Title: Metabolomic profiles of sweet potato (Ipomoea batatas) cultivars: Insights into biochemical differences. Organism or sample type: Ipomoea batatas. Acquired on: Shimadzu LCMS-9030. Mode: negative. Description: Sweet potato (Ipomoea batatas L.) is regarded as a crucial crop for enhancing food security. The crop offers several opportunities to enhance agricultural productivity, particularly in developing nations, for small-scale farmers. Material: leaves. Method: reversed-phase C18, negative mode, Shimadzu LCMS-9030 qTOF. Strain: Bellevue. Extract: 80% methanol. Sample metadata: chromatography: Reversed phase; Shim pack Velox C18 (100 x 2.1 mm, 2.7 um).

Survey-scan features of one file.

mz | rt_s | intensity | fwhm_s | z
681.2209 | 243 | 2.0e3 | 4 | -
415.1986 | 243 | 1.4e3 | 6 | -
577.1047 | 243 | 1.3e3 | 7 | -
419.1931 | 243 | 2.9e3 | 15 | -
451.1643 | 243 | 2.3e3 | 8 | 1
547.2209 | 243 | 1.4e3 | 1 | -
515.3411 | 243 | 1.3e3 | 4 | 3
659.2597 | 243 | 1.3e3 | 6 | -
587.2341 | 243 | 1.0e3 | 5 | -
516.0627 | 243 | 8.9e2 | 5 | -
707.2007 | 243 | 1.7e3 | 4 | 1
539.1137 | 243 | 9.7e2 | 3 | -
511.2195 | 244 | 2.8e3 | 6 | 1
516.2774 | 244 | 2.1e3 | 4 | -
353.0153 | 244 | 1.5e3 | 2 | -
591.2657 | 244 | 1.3e3 | 4 | -
578.1986 | 244 | 1.3e3 | 4 | -
753.2628 | 244 | 9.8e2 | 5 | -
550.2432 | 244 | 9.8e2 | 4 | -
617.2238 | 244 | 9.5e2 | 4 | -
187.0975 | 244 | 9.3e2 | 4 | -
515.8509 | 244 | 1.9e3 | 2 | -
515.2288 | 244 | 1.5e3 | 3 | -
519.1426 | 244 | 1.4e3 | 5 | -
565.2306 | 244 | 1.4e3 | 5 | -
682.2250 | 244 | 1.2e3 | 5 | -
595.2068 | 244 | 9.1e2 | 6 | -
765.2622 | 244 | 9.0e2 | 4 | -
561.1259 | 244 | 2.9e3 | 4 | -
477.2354 | 244 | 2.2e3 | 7 | -
515.5885 | 244 | 1.5e3 | 1 | -
353.0084 | 244 | 1.4e3 | 3 | -
652.2170 | 244 | 1.0e3 | 3 | -
517.5956 | 244 | 9.5e2 | 2 | -
431.1916 | 244 | 9.3e2 | 9 | -
695.2017 | 244 | 9.1e2 | 3 | -
457.2088 | 244 | 8.8e2 | 8 | -
430.1566 | 244 | 2.4e3 | 4 | -
495.1520 | 244 | 2.0e3 | 5 | 1
609.2209 | 244 | 1.5e3 | 6 | -
515.8106 | 244 | 1.5e3 | 2 | -
551.2688 | 244 | 1.2e3 | 3 | -
229.1449 | 244 | 1.2e3 | 4 | -
741.2429 | 244 | 1.2e3 | 6 | 1
927.2596 | 244 | 1.2e3 | 2 | -
470.2249 | 244 | 1.1e3 | 3 | -
383.1361 | 244 | 1.1e3 | 4 | -
599.1822 | 244 | 1.1e3 | 2 | -
633.2205 | 244 | 9.3e2 | 6 | -
549.2471 | 244 | 3.2e3 | 4 | -
589.2509 | 244 | 1.4e3 | 6 | -
803.2240 | 244 | 1.3e3 | 3 | -
702.2496 | 244 | 1.1e3 | 5 | -
539.2255 | 244 | 9.8e2 | 4 | -
595.1494 | 244 | 9.7e2 | 7 | -
495.1913 | 245 | 3.2e3 | 9 | -
417.2136 | 245 | 3.0e3 | 4 | 1
516.2251 | 245 | 1.2e3 | 3 | -
697.2156 | 245 | 1.0e3 | 7 | -
635.2363 | 245 | 2.4e3 | 4 | 1
663.1942 | 245 | 2.3e3 | 4 | 1
623.1437 | 245 | 2.2e3 | 5 | 1
437.1460 | 245 | 1.6e3 | 4 | -
471.2209 | 245 | 1.5e3 | 6 | -
457.1154 | 245 | 1.2e3 | 2 | -
562.1312 | 245 | 1.2e3 | 6 | -
413.1126 | 245 | 9.2e2 | 4 | -
647.1418 | 245 | 8.9e2 | 5 | -
545.2623 | 245 | 1.5e3 | 3 | -
435.1295 | 245 | 1.3e3 | 4 | -
537.2039 | 245 | 1.1e3 | 4 | -
845.2532 | 245 | 1.1e3 | 4 | -
949.2432 | 245 | 9.6e2 | 3 | -
701.2463 | 245 | 2.2e3 | 6 | -
593.2803 | 245 | 2.1e3 | 6 | 1
469.1709 | 245 | 1.9e3 | 5 | -
451.0900 | 245 | 1.2e3 | 5 | -
555.2095 | 245 | 1.1e3 | 4 | -
845.3836 | 246 | 2.0e3 | 3 | 1
637.2494 | 246 | 1.8e3 | 4 | -
531.2579 | 246 | 1.1e3 | 8 | -
249.0618 | 246 | 3.0e3 | 4 | -
367.1404 | 246 | 1.2e3 | 5 | -
915.2916 | 246 | 8.8e2 | 2 | -
591.2649 | 246 | 2.2e3 | 4 | 1
965.2687 | 246 | 1.5e3 | 2 | 1
515.6318 | 246 | 1.3e3 | 2 | 1
515.3340 | 246 | 1.1e3 | 2 | -
496.1950 | 246 | 1.0e3 | 9 | -
289.0728 | 246 | 9.0e2 | 6 | -
545.1310 | 246 | 9.0e2 | 4 | -
591.2570 | 246 | 2.1e3 | 5 | 1
824.2740 | 246 | 1.9e3 | 4 | -
487.2970 | 246 | 1.7e3 | 1 | -
520.1923 | 246 | 1.4e3 | 3 | -
509.1055 | 246 | 1.3e3 | 4 | -
269.0888 | 246 | 2.8e3 | 4 | -
595.2901 | 246 | 2.0e3 | 5 | -
621.3116 | 246 | 1.4e3 | 5 | -
581.2186 | 246 | 1.3e3 | 4 | -
